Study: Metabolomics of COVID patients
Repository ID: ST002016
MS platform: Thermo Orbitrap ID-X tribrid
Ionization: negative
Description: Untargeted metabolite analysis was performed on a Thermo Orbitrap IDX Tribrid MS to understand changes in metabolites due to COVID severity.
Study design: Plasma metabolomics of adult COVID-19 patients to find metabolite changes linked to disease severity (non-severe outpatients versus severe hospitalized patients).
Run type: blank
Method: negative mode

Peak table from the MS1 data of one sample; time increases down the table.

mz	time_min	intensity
321.203	12.34	2.0e4
551.021	12.34	1.9e4
438.992	12.34	1.9e4
508.221	12.34	1.8e4
325.899	12.34	1.8e4
485.013	12.34	1.8e4
446.997	12.34	1.6e4
114.987	12.34	1.6e4
267.000	12.35	3.4e4
222.995	12.35	3.1e4
474.276	12.35	2.3e4
243.000	12.35	1.7e4
353.919	12.35	1.7e4
158.890	12.35	1.4e4
188.994	12.36	2.4e4
515.003	12.36	1.9e4
223.015	12.36	3.9e4
229.004	12.36	3.9e4
257.134	12.36	2.3e4
345.148	12.36	2.0e4
266.913	12.36	1.8e4
416.988	12.36	1.7e4
381.007	12.36	1.4e4
210.994	12.37	2.6e4
313.004	12.37	2.4e4
364.930	12.37	2.1e4
412.996	12.37	2.0e4
335.182	12.37	2.0e4
164.892	12.37	1.9e4
319.031	12.38	2.7e4
398.998	12.38	2.2e4
289.004	12.38	1.9e4
284.925	12.38	1.8e4
349.001	12.38	1.7e4
286.989	12.38	1.5e4
294.176	12.38	1.5e4
582.517	12.38	1.4e4
228.985	12.38	4.5e4
238.989	12.38	2.3e4
217.103	12.38	2.1e4
285.010	12.38	1.9e4
569.011	12.38	1.8e4
470.997	12.38	1.5e4
506.226	12.38	1.5e4
236.994	12.38	1.5e4
379.148	12.38	1.4e4
159.976	12.39	7.5e4
246.994	12.39	7.0e4
224.990	12.39	2.8e4
429.027	12.39	2.7e4
582.868	12.39	2.6e4
431.023	12.39	2.3e4
220.999	12.39	2.2e4
285.201	12.39	2.0e4
270.975	12.39	1.9e4
229.932	12.39	1.8e4
117.017	12.39	1.8e4
335.026	12.39	1.7e4
307.011	12.39	1.7e4
459.017	12.39	1.5e4
273.954	12.39	1.4e4
288.985	12.40	2.2e4
306.993	12.40	1.7e4
403.188	12.40	1.6e4
142.989	12.40	1.4e4
174.957	12.40	1.9e4
144.989	12.40	1.5e4
451.029	12.41	3.7e4
372.982	12.41	2.1e4
447.899	12.41	2.0e4
212.993	12.41	1.9e4
256.979	12.41	1.9e4
667.458	12.41	1.8e4
357.008	12.41	1.7e4
526.838	12.41	1.6e4
269.206	12.41	1.6e4
494.218	12.41	1.6e4
227.087	12.41	1.6e4
290.981	12.41	1.5e4
116.993	12.42	9.8e4
449.303	12.42	6.2e4
159.063	12.42	3.5e4
198.978	12.42	1.8e4
143.068	12.42	1.7e4
426.899	12.42	1.7e4
644.837	12.42	1.6e4
278.869	12.42	1.6e4
499.009	12.42	1.5e4
379.011	12.42	1.5e4
583.027	12.42	1.5e4
190.989	12.42	1.4e4
394.986	12.42	1.4e4
299.006	12.43	2.4e4
419.004	12.43	2.1e4
244.996	12.43	2.1e4
289.123	12.43	2.1e4
381.008	12.43	2.0e4
317.117	12.43	2.0e4
481.019	12.43	2.0e4
185.078	12.43	1.9e4
359.005	12.43	1.9e4
345.148	12.43	1.8e4
374.999	12.43	1.7e4
126.902	12.43	1.7e4
401.013	12.43	1.7e4
376.977	12.43	1.7e4
315.138	12.43	1.5e4
339.000	12.43	2.1e4
196.917	12.43	2.1e4
150.913	12.43	1.6e4
224.993	12.44	2.0e4
398.878	12.44	1.9e4
150.931	12.44	1.6e4
207.000	12.44	1.6e4
376.886	12.44	1.4e4
395.005	12.45	1.8e4
380.914	12.45	1.8e4
431.005	12.45	1.6e4
404.920	12.45	1.4e4
333.010	12.45	3.3e4
343.011	12.45	2.4e4
319.011	12.45	1.9e4
258.975	12.45	1.8e4
363.934	12.45	1.6e4
289.003	12.45	1.5e4
380.990	12.45	1.5e4
473.272	12.46	6.1e4
265.004	12.46	2.4e4
200.876	12.46	1.7e4
466.300	12.47	1.0e5
311.006	12.47	2.7e4
467.294	12.47	2.5e4
260.990	12.47	1.9e4
307.188	12.47	1.8e4
184.912	12.47	1.8e4
317.153	12.47	1.5e4
459.017	12.47	1.5e4
133.921	12.47	1.5e4
470.997	12.47	1.4e4
431.200	12.47	2.7e4
392.861	12.47	2.2e4
397.021	12.47	2.1e4
289.004	12.47	1.6e4
340.977	12.47	1.5e4
461.033	12.47	1.4e4
146.920	12.48	2.6e5
306.994	12.48	1.9e4
313.004	12.48	1.8e4
248.973	12.49	2.0e4
484.994	12.49	1.7e4
477.007	12.49	1.7e4
177.953	12.49	1.7e4
239.054	12.49	1.7e4
217.103	12.49	1.6e4
114.987	12.50	1.9e4
174.957	12.50	1.7e4
128.993	12.50	1.4e4
294.975	12.50	1.4e4
146.920	12.51	2.4e5
230.983	12.51	2.5e4
161.890	12.51	1.8e4
467.023	12.51	1.6e4
415.048	12.51	1.5e4
529.018	12.51	1.4e4
465.297	12.52	4.1e5
466.889	12.52	2.7e4
330.892	12.52	2.0e4
374.999	12.52	2.0e4
330.995	12.52	1.8e4
409.001	12.52	1.7e4
278.869	12.52	1.7e4
349.021	12.52	1.5e4
569.011	12.52	1.5e4
381.027	12.52	1.5e4
317.016	12.52	2.6e4
150.931	12.52	1.7e4
547.009	12.52	1.4e4
429.204	12.52	1.3e4
294.994	12.53	2.8e4
263.005	12.53	2.2e4
140.993	12.53	2.1e4
306.995	12.53	1.6e4
514.882	12.54	8.1e4
228.958	12.54	6.5e4
249.010	12.54	2.1e4
359.005	12.54	1.8e4
198.978	12.54	1.6e4
241.005	12.54	9.4e4
223.023	12.54	2.5e4
356.990	12.54	2.3e4
429.007	12.54	2.3e4
318.975	12.54	2.0e4
524.191	12.54	1.8e4
244.919	12.54	1.7e4
349.002	12.54	1.6e4
463.029	12.54	1.6e4
217.004	12.54	1.4e4
513.025	12.54	1.3e4
227.962	12.55	4.8e4
231.000	12.55	3.7e4
277.004	12.55	2.7e4
198.994	12.55	2.4e4
533.030	12.55	2.1e4
171.099	12.55	2.1e4
301.005	12.55	1.9e4
144.989	12.55	1.6e4
204.985	12.56	7.3e4
115.955	12.56	3.8e4
174.956	12.56	1.8e4
452.988	12.56	1.8e4
146.920	12.57	2.6e5
83.929	12.57	5.2e4
150.913	12.57	1.9e4
315.000	12.57	3.7e4
395.005	12.57	2.1e4
191.009	12.57	2.1e4
274.989	12.57	1.9e4
185.078	12.57	1.7e4
450.834	12.57	1.5e4
416.988	12.57	1.5e4
295.947	12.57	1.4e4
236.994	12.57	1.4e4
568.350	12.58	3.8e4
325.002	12.58	2.8e4
196.917	12.58	2.1e4
412.996	12.58	2.1e4
251.006	12.58	1.5e4
233.149	12.58	1.5e4
229.932	12.58	1.4e4
382.986	12.59	2.1e4
260.990	12.59	1.8e4
499.009	12.59	1.8e4
376.886	12.59	1.5e4
222.873	12.59	1.4e4
133.921	12.59	1.4e4
379.148	12.59	1.7e4
443.004	12.59	1.7e4
286.990	12.59	1.5e4
174.957	12.60	2.4e4
315.020	12.60	2.0e4
667.459	12.60	1.9e4
159.978	12.60	1.9e4
393.008	12.60	1.8e4
462.992	12.60	1.6e4
401.910	12.60	1.5e4
249.958	12.61	1.9e4
142.989	12.61	1.7e4
270.995	12.61	2.9e4
472.221	12.61	2.8e4
445.001	12.61	2.3e4
174.948	12.61	2.2e4
217.103	12.61	1.8e4
379.011	12.61	1.8e4
211.913	12.61	1.7e4
520.241	12.62	3.8e4
367.012	12.62	2.7e4
444.221	12.62	1.8e4
114.987	12.62	1.7e4
229.103	12.62	1.4e4
146.920	12.63	2.6e5
325.899	12.63	1.7e4
349.021	12.63	1.6e4
503.004	12.63	1.4e4
333.239	12.64	1.3e5
337.022	12.64	4.8e4
446.998	12.64	1.9e4
386.999	12.64	1.8e4
507.467	12.64	1.8e4
324.984	12.64	1.7e4
403.188	12.64	1.7e4
257.097	12.64	1.7e4
397.197	12.64	1.4e4
159.004	12.64	1.4e4
112.985	12.64	2.7e4
433.038	12.64	2.5e4
244.998	12.64	2.3e4
435.017	12.64	1.6e4
375.158	12.64	1.6e4
331.132	12.64	1.5e4
346.986	12.65	2.3e4
414.992	12.65	2.2e4
374.998	12.65	1.6e4
409.002	12.65	1.5e4
534.220	12.66	2.9e4
444.872	12.66	2.0e4
430.852	12.66	1.4e4
317.117	12.66	1.4e4
581.514	12.66	3.9e4
509.869	12.66	2.0e4
485.013	12.66	1.9e4
410.998	12.66	1.9e4
243.000	12.66	1.8e4
398.878	12.66	1.7e4
306.993	12.66	1.7e4
353.192	12.66	1.7e4
258.975	12.66	1.6e4
335.026	12.66	1.5e4
148.949	12.67	1.0e5
173.078	12.67	2.7e4
339.000	12.67	2.5e4
301.005	12.67	1.9e4
425.904	12.67	1.8e4
268.999	12.67	1.7e4
307.012	12.67	1.5e4
443.219	12.68	8.2e4
351.000	12.68	3.8e4
130.938	12.68	1.9e4
385.022	12.68	1.8e4
282.995	12.69	4.0e4
403.012	12.69	2.3e4
182.984	12.69	2.0e4
393.008	12.69	1.7e4
184.912	12.69	1.6e4
313.004	12.69	1.5e4
112.985	12.69	3.1e4
392.887	12.69	1.7e4
289.004	12.69	1.4e4
329.153	12.70	2.2e4
256.999	12.70	2.0e4
229.932	12.70	1.4e4
462.992	12.70	1.4e4
306.994	12.71	2.0e4
87.007	12.71	1.9e4
325.899	12.71	1.5e4
256.979	12.71	1.6e4
248.896	12.71	1.6e4
189.917	12.72	2.3e4
207.000	12.72	1.7e4
644.837	12.72	1.7e4
386.981	12.72	1.6e4
229.139	12.72	1.4e4
351.037	12.73	1.7e4
520.821	12.73	1.6e4
475.010	12.73	1.4e4
330.994	12.73	1.7e4
198.978	12.73	1.7e4
459.017	12.73	1.4e4
529.019	12.73	1.4e4
146.920	12.74	2.6e5
231.082	12.74	2.0e4
177.953	12.74	1.8e4
212.993	12.74	1.8e4
242.984	12.74	1.5e4
222.873	12.74	1.5e4
447.899	12.75	1.6e4
394.986	12.75	1.5e4
271.222	12.75	1.4e4
112.985	12.76	3.1e4
453.008	12.76	2.3e4
301.004	12.76	2.1e4
359.005	12.76	2.1e4
287.107	12.76	1.9e4
347.902	12.76	1.7e4
273.954	12.76	1.7e4
144.989	12.76	1.5e4
289.931	12.76	4.9e4
321.010	12.76	2.4e4
143.068	12.76	1.7e4
200.876	12.76	1.5e4
349.002	12.76	1.3e4
330.917	12.77	2.8e4
117.017	12.77	1.4e4
294.176	12.77	1.4e4
251.006	12.78	1.5e4
348.985	12.78	1.4e4
268.999	12.78	1.4e4
194.984	12.78	3.5e4
427.011	12.78	1.9e4
114.987	12.78	1.9e4
380.914	12.78	1.7e4
363.000	12.78	1.5e4
345.007	12.78	1.4e4
200.993	12.79	2.4e4
450.834	12.79	1.7e4
219.947	12.79	1.6e4
268.948	12.79	1.3e4
311.162	12.80	3.4e5
424.902	12.80	9.4e4
414.992	12.80	2.2e4
335.182	12.80	2.0e4
485.013	12.80	1.9e4
278.869	12.80	1.8e4
515.003	12.80	1.6e4
499.009	12.80	1.6e4
290.981	12.80	1.6e4
452.988	12.80	1.6e4
430.852	12.80	1.5e4
211.014	12.80	1.4e4
363.934	12.80	1.4e4
295.948	12.80	1.4e4
353.016	12.80	2.6e4
484.994	12.80	1.7e4
431.005	12.80	1.6e4
609.545	12.80	1.6e4
227.006	12.80	1.5e4
298.986	12.80	1.4e4
452.835	12.80	1.3e4
383.006	12.81	2.9e4
118.990	12.81	1.9e4
379.011	12.81	1.9e4
